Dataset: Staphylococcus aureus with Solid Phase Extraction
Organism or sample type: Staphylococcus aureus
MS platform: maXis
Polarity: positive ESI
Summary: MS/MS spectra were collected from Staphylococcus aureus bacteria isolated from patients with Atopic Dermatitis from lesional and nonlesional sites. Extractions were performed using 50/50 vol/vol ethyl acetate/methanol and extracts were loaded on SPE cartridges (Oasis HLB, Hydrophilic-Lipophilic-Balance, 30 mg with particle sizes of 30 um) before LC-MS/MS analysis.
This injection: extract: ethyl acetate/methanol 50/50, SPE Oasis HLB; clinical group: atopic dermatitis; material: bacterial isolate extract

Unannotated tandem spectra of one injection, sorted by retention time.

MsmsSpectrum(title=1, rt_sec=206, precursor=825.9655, Mz=np.array([825.965, 263.907, 603.238, 693.931, 695.954, 413.212, 207.123, 319.666, 296.057, 195.109, 822.031, 267.128, 640.226, 188.063]), i=np.array([100, 8, 7, 7, 7, 6, 6, 6, 6, 6, 6, 6, 5, 5]))

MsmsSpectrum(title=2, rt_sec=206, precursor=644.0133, Mz=np.array([644.013, 245.120, 261.160, 178.136, 115.088, 584.273, 360.194, 196.124, 242.110, 360.152, 116.064, 401.202, 630.211, 313.121]), i=np.array([100, 34, 28, 26, 25, 25, 24, 23, 23, 23, 22, 22, 21, 21]))

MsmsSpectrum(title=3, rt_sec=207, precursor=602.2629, Mz=np.array([217.134, 360.194, 602.261, 263.135, 340.133, 245.127, 341.152, 487.200, 488.194, 251.147, 361.166, 460.226, 215.067, 133.066]), i=np.array([100, 70, 65, 59, 56, 50, 35, 32, 31, 25, 23, 23, 23, 21]))

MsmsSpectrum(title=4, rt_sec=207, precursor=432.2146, Mz=np.array([116.074, 120.082, 121.085, 227.101, 300.145, 230.114, 344.156, 226.113, 195.141, 396.132, 308.166, 168.066, 192.153, 326.178]), i=np.array([100, 85, 31, 27, 25, 24, 24, 23, 22, 21, 20, 20, 20, 19]))

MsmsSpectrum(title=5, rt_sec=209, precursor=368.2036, Mz=np.array([116.070, 217.133, 213.158, 136.072, 245.119, 297.161, 261.121, 168.054, 117.073, 225.115, 230.151, 365.218, 368.203, 180.088]), i=np.array([100, 52, 42, 31, 28, 26, 24, 22, 20, 20, 19, 18, 18, 15]))

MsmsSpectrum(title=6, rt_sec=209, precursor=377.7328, Mz=np.array([229.155, 263.143, 331.199, 282.185, 213.121, 199.108, 86.097, 197.125, 260.998, 120.074, 218.103, 212.960, 377.729, 245.953]), i=np.array([100, 56, 44, 41, 36, 32, 30, 29, 28, 26, 26, 24, 23, 21]))

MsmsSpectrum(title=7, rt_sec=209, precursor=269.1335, Mz=np.array([269.132, 247.218, 251.234, 253.146, 167.120, 267.151, 225.880]), i=np.array([100, 14, 12, 11, 7, 5, 3]))

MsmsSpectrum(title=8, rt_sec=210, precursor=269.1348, Mz=np.array([269.137, 155.148, 209.079, 112.119, 250.190, 191.176, 83.069, 245.051, 233.220, 187.083, 222.123, 247.230]), i=np.array([100, 19, 13, 12, 11, 10, 9, 9, 9, 8, 7, 6]))

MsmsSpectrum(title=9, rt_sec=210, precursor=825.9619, Mz=np.array([825.964, 245.130, 823.438, 201.121, 822.413, 581.932, 245.895, 300.190, 218.135, 439.233, 469.913, 263.132, 292.099, 824.442]), i=np.array([100, 34, 30, 22, 20, 17, 14, 14, 13, 12, 12, 11, 11, 11]))

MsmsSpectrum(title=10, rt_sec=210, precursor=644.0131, Mz=np.array([213.124, 244.133, 261.148, 199.095, 215.146, 245.110, 463.898, 363.176, 232.138, 387.225, 87.042, 205.118, 448.227, 328.222]), i=np.array([100, 42, 20, 19, 19, 19, 18, 18, 17, 17, 17, 17, 16, 16]))

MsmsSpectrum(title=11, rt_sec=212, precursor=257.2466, Mz=np.array([239.129, 234.096, 89.062, 83.080, 103.011]), i=np.array([100, 71, 66, 59, 57]))

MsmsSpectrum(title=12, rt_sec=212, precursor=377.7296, Mz=np.array([229.152, 230.157, 171.143, 217.133, 266.112, 199.150, 258.118, 353.225, 263.138, 282.189, 333.161, 337.202, 161.005, 265.169]), i=np.array([100, 35, 33, 22, 21, 18, 18, 17, 17, 17, 16, 15, 14, 14]))

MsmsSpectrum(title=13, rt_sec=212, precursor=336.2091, Mz=np.array([132.102, 120.081, 199.143, 171.147, 86.096, 195.110, 296.190, 279.165, 314.188, 245.127, 217.134, 167.114, 294.181, 169.128]), i=np.array([100, 89, 66, 60, 34, 22, 21, 18, 16, 14, 11, 11, 10, 9]))

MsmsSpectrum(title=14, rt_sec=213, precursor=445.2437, Mz=np.array([263.135, 229.152, 235.145, 286.171, 383.238, 245.126, 217.139, 230.146, 156.083, 236.146, 136.076, 383.207, 231.158, 384.227]), i=np.array([100, 71, 57, 43, 34, 32, 31, 29, 28, 25, 22, 22, 20, 19]))

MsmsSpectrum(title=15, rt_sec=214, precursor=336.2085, Mz=np.array([132.102, 120.080, 171.150, 199.142, 86.096, 296.202, 314.186, 279.168, 294.186, 167.120, 197.128, 245.127, 126.053, 212.136]), i=np.array([100, 87, 62, 39, 25, 21, 19, 16, 16, 15, 13, 13, 12, 12]))

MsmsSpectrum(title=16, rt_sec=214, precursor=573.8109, Mz=np.array([199.141, 171.145, 474.752, 526.247, 118.088, 475.242, 345.182, 480.252, 296.197, 308.120, 217.131, 195.111, 210.090, 462.231]), i=np.array([100, 34, 18, 14, 13, 12, 11, 11, 11, 10, 10, 10, 9, 9]))

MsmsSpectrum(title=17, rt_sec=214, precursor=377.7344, Mz=np.array([229.153, 321.234, 184.149, 221.099, 372.986, 166.077, 257.158, 195.147, 230.154, 291.020, 240.171, 282.166, 265.099, 337.180]), i=np.array([100, 20, 19, 19, 18, 16, 16, 16, 15, 15, 13, 13, 12, 12]))

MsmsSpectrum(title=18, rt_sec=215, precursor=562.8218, Mz=np.array([344.180, 199.143, 118.086, 227.103, 455.266, 345.186, 171.151, 342.187, 229.151, 245.130, 472.297, 463.743, 195.108, 217.135]), i=np.array([100, 67, 64, 57, 48, 38, 36, 21, 19, 18, 18, 16, 16, 15]))

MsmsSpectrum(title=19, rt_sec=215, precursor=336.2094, Mz=np.array([171.148, 132.102, 195.108, 279.162, 217.133, 120.081, 167.123, 315.182, 245.123, 169.124, 265.012, 298.136, 254.080, 172.156]), i=np.array([100, 81, 56, 47, 41, 39, 34, 24, 23, 22, 22, 21, 20, 20]))

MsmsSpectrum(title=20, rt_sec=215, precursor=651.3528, Mz=np.array([230.112, 201.123, 300.185, 231.120, 133.061, 301.191, 365.220, 213.162, 337.220, 464.261, 326.208, 463.253, 649.302, 211.135]), i=np.array([100, 29, 14, 12, 9, 8, 7, 7, 7, 7, 7, 6, 5, 5]))

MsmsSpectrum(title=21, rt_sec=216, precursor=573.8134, Mz=np.array([199.141, 480.261, 344.173, 171.142, 465.713, 370.212, 217.133, 162.088, 377.110, 435.187, 346.176, 508.223, 267.140, 446.986]), i=np.array([100, 51, 41, 30, 30, 27, 23, 23, 22, 21, 21, 19, 18, 18]))

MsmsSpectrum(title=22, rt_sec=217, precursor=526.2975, Mz=np.array([526.296, 215.136, 229.150, 255.126, 413.211, 395.223, 312.170, 354.141, 352.989, 296.151, 176.117, 284.159, 173.128, 199.148]), i=np.array([100, 30, 12, 12, 11, 10, 9, 9, 8, 7, 7, 7, 7, 7]))

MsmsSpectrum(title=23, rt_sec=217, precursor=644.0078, Mz=np.array([644.009, 342.233, 284.137, 343.238, 233.122, 245.108, 473.272, 184.116, 116.071, 268.165, 279.134, 183.144, 339.215, 211.123]), i=np.array([100, 56, 30, 27, 24, 24, 24, 23, 23, 22, 22, 21, 19, 18]))

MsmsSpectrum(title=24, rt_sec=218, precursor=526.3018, Mz=np.array([526.304, 227.151, 171.090, 229.157, 284.169, 395.236, 395.210, 241.102, 215.131, 164.906, 284.080, 349.083, 228.152, 367.245]), i=np.array([100, 32, 29, 22, 19, 19, 19, 17, 16, 15, 15, 14, 12, 12]))

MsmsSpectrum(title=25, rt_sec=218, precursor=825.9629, Mz=np.array([825.968, 693.959, 244.131, 245.889, 454.162, 581.929, 477.141, 469.922, 416.784, 167.921, 313.165, 703.334, 360.188, 673.881]), i=np.array([100, 30, 26, 20, 14, 13, 12, 12, 11, 10, 10, 10, 10, 10]))

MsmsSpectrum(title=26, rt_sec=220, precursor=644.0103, Mz=np.array([644.011, 213.136, 525.766, 116.072, 326.209, 245.118, 384.232, 182.052, 282.972, 251.116, 263.128, 341.010, 246.110, 497.258]), i=np.array([100, 42, 41, 33, 21, 20, 20, 20, 19, 19, 17, 16, 15, 15]))

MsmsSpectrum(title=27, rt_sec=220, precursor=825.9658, Mz=np.array([825.968, 183.146, 245.887, 357.912, 175.982, 228.874, 244.124, 365.788, 298.172, 414.883, 599.372, 266.883, 125.993, 455.007]), i=np.array([100, 15, 14, 14, 12, 11, 11, 11, 11, 10, 10, 10, 10, 9]))

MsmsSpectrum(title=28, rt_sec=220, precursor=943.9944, Mz=np.array([943.981, 254.109, 492.424, 329.958, 428.221, 274.134, 358.177, 596.102, 137.009, 894.811, 462.047, 928.460, 884.020, 265.117]), i=np.array([100, 21, 20, 20, 19, 17, 16, 16, 16, 16, 15, 15, 15, 14]))

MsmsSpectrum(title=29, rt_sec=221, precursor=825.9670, Mz=np.array([825.966, 245.890, 581.936, 263.909, 317.888, 695.934, 469.926, 245.114, 315.897, 200.139, 209.125, 471.915, 713.941, 610.306]), i=np.array([100, 28, 20, 18, 15, 13, 11, 11, 10, 10, 10, 10, 10, 9]))

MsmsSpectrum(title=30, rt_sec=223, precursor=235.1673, Mz=np.array([125.126, 160.996, 179.101]), i=np.array([100, 96, 76]))

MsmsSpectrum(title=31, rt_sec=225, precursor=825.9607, Mz=np.array([825.965, 581.938, 245.129, 344.192, 327.188, 441.194, 469.913, 204.081, 342.246, 346.948, 465.940, 280.168, 711.952, 319.051]), i=np.array([100, 18, 11, 10, 10, 9, 9, 9, 9, 9, 9, 9, 8, 8]))

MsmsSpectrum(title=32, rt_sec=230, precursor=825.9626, Mz=np.array([825.971, 245.893, 359.175, 693.945, 581.924, 360.175, 244.139, 583.925, 708.419, 365.972, 707.401, 762.418, 263.900, 481.250]), i=np.array([100, 15, 12, 11, 11, 11, 10, 9, 9, 9, 9, 9, 9, 9]))

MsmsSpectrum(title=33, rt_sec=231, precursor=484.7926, Mz=np.array([132.101, 473.277, 397.236, 86.097, 376.221, 279.169, 298.171, 197.131, 199.108, 342.179, 345.708, 346.221, 297.195, 280.160]), i=np.array([100, 38, 28, 24, 22, 21, 21, 13, 13, 13, 13, 12, 12, 10]))

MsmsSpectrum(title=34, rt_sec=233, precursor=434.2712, Mz=np.array([395.268, 296.193, 132.101, 86.095, 279.166, 197.124, 169.134, 295.182, 367.257, 295.686, 297.203, 393.245, 394.254, 342.176]), i=np.array([100, 87, 80, 72, 49, 46, 43, 35, 30, 28, 26, 25, 22, 21]))

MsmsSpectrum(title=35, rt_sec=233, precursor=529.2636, Mz=np.array([283.107, 227.115, 255.112, 380.163, 229.163, 256.117, 284.107, 484.252, 228.052, 245.114, 209.106, 228.121, 130.069, 171.072]), i=np.array([100, 96, 80, 41, 27, 21, 20, 20, 19, 18, 17, 17, 15, 14]))

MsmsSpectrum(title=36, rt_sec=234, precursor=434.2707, Mz=np.array([132.104, 197.131, 395.252, 86.097, 279.171, 369.219, 132.072, 259.055, 395.935, 294.192, 280.121, 371.185, 169.127, 284.201]), i=np.array([100, 69, 54, 52, 35, 31, 30, 29, 27, 26, 24, 24, 24, 23]))

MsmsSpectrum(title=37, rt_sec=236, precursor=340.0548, Mz=np.array([340.053, 116.071, 197.033, 299.141]), i=np.array([100, 32, 15, 14]))

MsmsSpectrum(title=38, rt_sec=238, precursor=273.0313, Mz=np.array([273.030, 144.043, 129.996, 205.035, 145.045, 111.985, 212.060, 157.107, 271.179, 165.126, 143.106, 112.986, 258.871, 116.050]), i=np.array([100, 60, 9, 7, 7, 6, 5, 5, 5, 5, 4, 4, 3, 3]))

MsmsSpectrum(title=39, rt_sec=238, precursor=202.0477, Mz=np.array([202.047, 175.058, 182.035, 179.993, 184.006, 167.978, 177.988, 183.142]), i=np.array([100, 11, 9, 8, 8, 7, 2, 2]))

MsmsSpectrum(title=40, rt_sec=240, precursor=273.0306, Mz=np.array([273.033, 144.044, 130.000, 111.980, 230.219, 145.052, 213.007, 253.057]), i=np.array([100, 74, 10, 8, 7, 6, 5, 4]))

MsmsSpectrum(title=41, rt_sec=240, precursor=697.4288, Mz=np.array([245.110, 473.278, 376.228, 197.165, 474.273, 217.132, 225.154, 583.311, 342.186, 409.249, 376.199, 230.113, 227.100, 343.189]), i=np.array([100, 98, 50, 47, 41, 37, 29, 28, 27, 26, 24, 22, 21, 21]))

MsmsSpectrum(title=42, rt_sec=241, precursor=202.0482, Mz=np.array([202.047, 177.974, 178.985, 96.937, 101.054]), i=np.array([100, 14, 14, 12, 9]))

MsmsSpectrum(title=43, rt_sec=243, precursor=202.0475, Mz=np.array([202.047, 177.978, 163.017]), i=np.array([100, 11, 2]))

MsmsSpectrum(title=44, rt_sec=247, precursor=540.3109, Mz=np.array([473.273, 132.105, 395.266, 169.133, 376.222, 197.129, 508.276, 342.181, 310.129, 409.237, 453.951, 279.163, 474.269, 424.427]), i=np.array([100, 80, 58, 56, 41, 39, 32, 32, 27, 27, 24, 22, 21, 20]))

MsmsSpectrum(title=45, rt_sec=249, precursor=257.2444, Mz=np.array([257.248, 173.154]), i=np.array([100, 29]))

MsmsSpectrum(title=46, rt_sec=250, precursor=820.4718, Mz=np.array([473.275, 211.137, 245.131, 376.218, 196.108, 474.208, 313.151, 382.242, 788.345, 497.258, 99.026, 197.126, 797.411, 709.478]), i=np.array([100, 43, 26, 24, 23, 19, 18, 17, 17, 16, 16, 16, 15, 15]))

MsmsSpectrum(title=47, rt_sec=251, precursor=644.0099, Mz=np.array([644.014, 373.153, 305.945, 155.071, 570.193, 641.499, 397.193, 497.073, 435.217, 199.096, 354.063, 577.783, 573.300, 560.072]), i=np.array([100, 19, 17, 15, 14, 14, 13, 13, 13, 11, 11, 11, 11, 9]))

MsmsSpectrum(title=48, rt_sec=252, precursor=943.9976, Mz=np.array([943.992, 251.041, 308.197, 254.144, 126.063, 778.480, 747.053, 406.120, 606.425, 618.315, 291.163, 494.840, 200.849, 376.218]), i=np.array([100, 9, 8, 8, 8, 8, 7, 7, 7, 7, 7, 6, 6, 6]))

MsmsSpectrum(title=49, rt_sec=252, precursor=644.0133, Mz=np.array([644.011, 395.235, 563.159, 300.145, 641.016, 260.162, 223.887, 566.811, 603.018, 604.943, 309.173, 609.025, 509.900, 374.069]), i=np.array([100, 26, 20, 19, 18, 14, 13, 13, 13, 13, 13, 12, 11, 10]))

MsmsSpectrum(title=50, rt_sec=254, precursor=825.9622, Mz=np.array([825.969, 335.905, 473.271, 245.887, 120.079, 476.904, 358.885, 581.904, 229.928, 245.116, 204.973, 133.043, 226.878, 342.094]), i=np.array([100, 20, 14, 12, 11, 10, 10, 10, 9, 9, 9, 8, 8, 8]))

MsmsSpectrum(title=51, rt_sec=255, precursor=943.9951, Mz=np.array([944.002, 183.114, 434.164, 198.128, 629.279, 228.136, 302.143, 445.294, 862.704, 474.303, 229.157, 789.973, 375.904, 524.986]), i=np.array([100, 15, 13, 13, 13, 12, 11, 11, 10, 10, 9, 9, 9, 9]))

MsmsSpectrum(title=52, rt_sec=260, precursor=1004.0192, Mz=np.array([944.009, 945.011, 322.883, 141.053, 459.173, 295.923, 219.026, 627.377, 821.347, 550.183, 550.814, 357.218, 560.720, 1000.255]), i=np.array([100, 22, 20, 17, 17, 16, 15, 14, 14, 12, 12, 12, 12, 11]))

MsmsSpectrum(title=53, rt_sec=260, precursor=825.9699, Mz=np.array([825.972, 581.946, 693.946, 451.913, 765.383, 560.903, 250.119, 266.891, 287.014, 272.979, 362.984, 262.873, 492.920, 381.016]), i=np.array([100, 29, 24, 13, 12, 12, 11, 11, 11, 10, 10, 10, 9, 9]))

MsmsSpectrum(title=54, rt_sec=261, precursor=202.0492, Mz=np.array([202.047, 143.974, 180.057, 174.122, 177.980]), i=np.array([100, 10, 9, 9, 7]))

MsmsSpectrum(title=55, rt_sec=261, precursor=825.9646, Mz=np.array([825.966, 245.894, 581.932, 693.937, 582.919, 213.109, 694.954, 320.900, 704.807, 243.900, 695.861, 236.966, 209.113, 331.136]), i=np.array([100, 13, 11, 10, 9, 9, 8, 7, 7, 6, 6, 6, 6, 6]))

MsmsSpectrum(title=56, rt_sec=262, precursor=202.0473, Mz=np.array([202.047, 182.019, 164.927, 141.101, 159.942, 187.105, 185.108]), i=np.array([100, 14, 9, 8, 6, 5, 2]))

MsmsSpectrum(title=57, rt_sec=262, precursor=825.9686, Mz=np.array([825.966, 581.954, 469.932, 183.142, 263.906, 337.900, 328.967, 213.127, 324.019, 285.109, 165.915, 398.164, 431.938, 155.065]), i=np.array([100, 16, 13, 12, 11, 11, 9, 9, 9, 8, 8, 8, 8, 8]))

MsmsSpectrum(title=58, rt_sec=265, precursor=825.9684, Mz=np.array([825.965, 467.924, 266.885, 581.067, 319.938, 551.998, 358.891, 427.903, 578.982, 355.928, 764.967, 245.889, 183.913, 471.970]), i=np.array([100, 8, 7, 7, 7, 7, 6, 6, 6, 6, 6, 6, 5, 5]))

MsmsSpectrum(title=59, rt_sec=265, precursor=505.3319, Mz=np.array([505.336, 361.204, 202.036, 446.933, 462.998, 381.238, 324.222, 345.026, 474.990, 346.976, 503.240, 275.038]), i=np.array([100, 13, 12, 11, 11, 11, 10, 9, 9, 8, 8, 6]))

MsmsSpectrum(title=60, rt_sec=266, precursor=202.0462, Mz=np.array([202.048, 159.962, 178.975, 162.016, 182.044, 177.982, 143.997]), i=np.array([100, 27, 25, 17, 13, 12, 9]))

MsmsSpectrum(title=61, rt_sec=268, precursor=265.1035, Mz=np.array([265.104, 249.219, 83.089, 236.015, 250.207, 109.096, 191.091, 208.893, 241.064, 139.112, 156.962]), i=np.array([100, 17, 14, 12, 7, 6, 6, 6, 6, 5, 5]))

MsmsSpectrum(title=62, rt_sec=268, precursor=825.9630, Mz=np.array([825.967, 337.887, 581.960, 693.945, 203.088, 245.884, 360.887, 319.901, 247.916, 339.956, 513.233, 561.858, 441.978, 737.915]), i=np.array([100, 17, 17, 13, 13, 13, 13, 11, 11, 10, 10, 10, 10, 10]))

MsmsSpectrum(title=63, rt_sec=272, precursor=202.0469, Mz=np.array([202.047, 177.979, 182.959]), i=np.array([100, 12, 5]))

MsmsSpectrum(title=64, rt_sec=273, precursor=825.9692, Mz=np.array([825.970, 582.940, 245.891, 229.923, 259.953, 469.923, 226.952, 228.919, 263.906, 235.002, 239.898, 297.937, 754.938, 190.969]), i=np.array([100, 16, 15, 9, 9, 9, 8, 8, 8, 8, 8, 8, 8, 8]))

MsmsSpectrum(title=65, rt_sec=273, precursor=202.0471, Mz=np.array([202.048, 160.974, 179.963, 155.974, 183.024, 161.030]), i=np.array([100, 11, 9, 8, 5, 3]))

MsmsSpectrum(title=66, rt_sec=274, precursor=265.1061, Mz=np.array([85.086, 205.078, 109.098, 97.095, 195.963, 248.315]), i=np.array([100, 79, 75, 60, 57, 26]))

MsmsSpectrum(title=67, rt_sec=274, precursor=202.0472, Mz=np.array([202.049, 87.033, 178.961, 182.039, 157.984, 143.999]), i=np.array([100, 12, 11, 8, 8, 4]))

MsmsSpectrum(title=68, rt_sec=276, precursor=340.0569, Mz=np.array([340.058, 257.258, 301.084, 238.040, 303.047, 277.211, 334.807, 225.036, 197.045]), i=np.array([100, 28, 19, 12, 12, 10, 10, 6, 3]))

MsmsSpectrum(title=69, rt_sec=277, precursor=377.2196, Mz=np.array([377.222, 298.939, 356.181, 313.201, 259.108, 338.913, 247.012, 375.180, 354.202, 254.017]), i=np.array([100, 8, 8, 8, 7, 6, 5, 4, 4, 2]))

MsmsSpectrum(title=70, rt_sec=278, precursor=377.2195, Mz=np.array([377.216, 332.879, 331.235, 339.190, 160.039, 337.181, 357.218, 336.170, 335.117, 333.206, 295.810, 313.196]), i=np.array([100, 10, 9, 9, 9, 7, 7, 7, 6, 5, 4, 4]))

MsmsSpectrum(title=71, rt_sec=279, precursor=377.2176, Mz=np.array([377.218, 319.178, 279.064, 224.064, 315.165, 375.124, 313.871, 355.178, 185.098]), i=np.array([100, 17, 17, 9, 9, 9, 8, 8, 5]))

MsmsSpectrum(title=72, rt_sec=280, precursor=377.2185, Mz=np.array([377.216, 355.193, 375.260, 310.104, 375.299, 285.204, 331.186, 373.323, 375.146]), i=np.array([100, 11, 9, 8, 6, 4, 4, 3, 3]))

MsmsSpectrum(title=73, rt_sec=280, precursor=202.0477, Mz=np.array([202.048, 183.100, 177.976]), i=np.array([100, 16, 14]))

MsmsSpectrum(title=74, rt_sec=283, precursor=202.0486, Mz=np.array([202.051, 177.975, 171.961, 194.951]), i=np.array([100, 10, 6, 4]))

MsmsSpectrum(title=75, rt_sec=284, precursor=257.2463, Mz=np.array([257.243, 89.060, 149.127, 139.109, 144.112, 239.161, 123.077, 187.171, 181.154]), i=np.array([100, 27, 16, 12, 12, 10, 8, 8, 3]))

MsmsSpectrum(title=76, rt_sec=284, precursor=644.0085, Mz=np.array([644.004, 528.888, 197.194, 155.070, 582.451, 242.014, 523.075, 556.023, 321.189, 358.936, 361.012, 301.214]), i=np.array([100, 26, 22, 21, 13, 11, 11, 11, 10, 10, 10, 5]))

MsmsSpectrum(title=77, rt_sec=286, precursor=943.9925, Mz=np.array([943.998, 604.324, 618.136, 254.110, 398.306, 343.903, 458.184, 666.737, 435.057, 595.965, 353.104, 524.845, 549.831, 548.870]), i=np.array([100, 14, 11, 10, 9, 8, 8, 8, 8, 8, 7, 7, 7, 6]))

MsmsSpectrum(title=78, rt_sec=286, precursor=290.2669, Mz=np.array([290.265, 242.251, 137.099, 243.241, 257.004, 282.883, 220.929, 246.015, 266.909, 272.029]), i=np.array([100, 29, 20, 16, 16, 15, 15, 13, 7, 5]))

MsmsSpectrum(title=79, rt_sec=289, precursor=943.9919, Mz=np.array([943.984, 604.853, 659.347, 211.062, 408.770, 324.900, 459.915, 465.020, 702.811, 638.999, 865.133, 922.165, 925.114, 885.017]), i=np.array([100, 20, 18, 18, 16, 14, 13, 13, 12, 11, 11, 11, 11, 8]))

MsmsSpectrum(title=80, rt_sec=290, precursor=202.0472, Mz=np.array([202.047, 179.003, 180.013, 87.034, 164.916, 177.949]), i=np.array([100, 11, 10, 9, 6, 4]))

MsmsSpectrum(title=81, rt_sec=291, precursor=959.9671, Mz=np.array([959.978, 958.015, 187.097, 442.269, 217.106, 269.094, 143.073, 360.792, 957.935, 226.946, 537.245, 251.964, 566.966, 932.843]), i=np.array([100, 39, 20, 16, 14, 14, 13, 12, 12, 12, 12, 11, 10, 10]))

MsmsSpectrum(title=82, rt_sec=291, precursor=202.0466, Mz=np.array([202.047, 159.964]), i=np.array([100, 12]))

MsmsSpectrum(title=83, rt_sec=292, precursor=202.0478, Mz=np.array([202.045, 133.105, 159.938, 181.026]), i=np.array([100, 20, 14, 13]))

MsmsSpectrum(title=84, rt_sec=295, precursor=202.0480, Mz=np.array([202.047, 87.032, 162.031, 185.053, 159.117, 172.795]), i=np.array([100, 10, 10, 9, 6, 3]))

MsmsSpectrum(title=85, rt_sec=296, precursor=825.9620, Mz=np.array([825.964, 339.893, 213.112, 344.238, 337.896, 742.875, 266.883, 456.881, 315.066, 581.920, 187.973, 100.950, 207.061, 713.962]), i=np.array([100, 10, 9, 9, 8, 8, 8, 8, 7, 7, 7, 7, 7, 7]))

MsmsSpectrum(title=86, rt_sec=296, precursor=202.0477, Mz=np.array([202.049, 156.984, 174.061, 177.954, 160.141, 155.077]), i=np.array([100, 12, 11, 10, 8, 8]))

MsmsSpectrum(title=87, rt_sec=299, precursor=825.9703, Mz=np.array([581.937, 386.210, 689.981, 643.999, 801.023, 694.003, 572.822, 662.922, 449.908, 705.423, 266.872, 337.873, 260.926, 661.726]), i=np.array([100, 77, 70, 65, 61, 60, 57, 51, 50, 48, 46, 46, 44, 44]))

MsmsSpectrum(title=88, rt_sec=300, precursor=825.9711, Mz=np.array([825.962, 337.894, 268.885, 263.897, 244.870, 469.910, 274.934, 320.916, 245.885, 470.910, 559.832, 581.961, 419.916, 247.888]), i=np.array([100, 14, 12, 11, 10, 10, 10, 10, 10, 10, 9, 9, 8, 8]))

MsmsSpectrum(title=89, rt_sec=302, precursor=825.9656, Mz=np.array([825.956, 437.201, 266.831, 337.898, 357.895, 559.919, 695.976, 470.912, 210.918, 696.881, 695.905, 247.920, 693.948, 469.914]), i=np.array([100, 23, 21, 15, 12, 12, 11, 11, 10, 10, 9, 9, 9, 9]))

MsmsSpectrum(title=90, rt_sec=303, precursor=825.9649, Mz=np.array([825.963, 359.947, 247.894, 441.084, 583.927, 635.287, 245.895, 695.961, 268.873, 693.970, 87.011, 726.859, 256.930, 265.900]), i=np.array([100, 14, 13, 11, 11, 11, 11, 11, 10, 9, 9, 9, 9, 8]))

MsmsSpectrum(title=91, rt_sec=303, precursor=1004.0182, Mz=np.array([943.991, 397.261, 549.263, 205.107, 771.390, 170.063, 316.187, 644.014, 724.890, 822.645, 505.199, 943.801, 944.973, 885.333]), i=np.array([100, 17, 16, 15, 14, 14, 13, 12, 12, 10, 10, 10, 10, 9]))
